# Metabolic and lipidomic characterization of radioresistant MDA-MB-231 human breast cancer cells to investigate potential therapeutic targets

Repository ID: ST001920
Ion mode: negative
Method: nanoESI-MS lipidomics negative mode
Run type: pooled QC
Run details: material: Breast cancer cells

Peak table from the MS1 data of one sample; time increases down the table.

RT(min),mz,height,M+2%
0.29,778.6,2.0e3,-
0.29,1035.3,1.9e3,-
0.29,553.0,1.9e3,-
0.29,575.5,1.9e3,-
0.29,404.2,1.6e3,-
0.29,525.3,1.6e3,-
0.29,509.4,4.4e3,-
0.29,567.4,4.0e3,-
0.29,593.1,3.7e3,-
0.29,569.1,2.8e3,-
0.29,804.5,2.5e3,-
0.29,746.4,2.4e3,-
0.29,507.1,2.2e3,-
0.29,744.5,1.9e3,-
0.29,731.8,1.8e3,-
0.29,986.6,1.8e3,-
0.30,588.9,3.9e3,-
0.30,534.2,3.3e3,-
0.30,865.5,2.8e3,-
0.30,1062.4,2.5e3,-
0.30,630.2,2.4e3,-
0.30,1012.5,2.2e3,-
0.30,552.5,2.2e3,-
0.30,1014.0,1.8e3,-
0.30,623.9,1.8e3,-
0.30,1052.3,1.8e3,-
0.30,820.6,1.8e3,-
0.30,574.0,1.6e3,-
0.30,558.5,4.7e3,-
0.30,551.0,3.1e3,-
0.30,548.9,2.4e3,-
0.30,648.4,2.1e3,-
0.30,872.5,1.9e3,-
0.30,846.4,1.8e3,-
0.30,483.0,1.7e3,-
0.30,1031.3,1.6e3,-
0.30,483.3,1.6e3,-
0.30,1015.5,1.6e3,-
0.30,606.2,3.9e3,-
0.30,1041.7,2.7e3,-
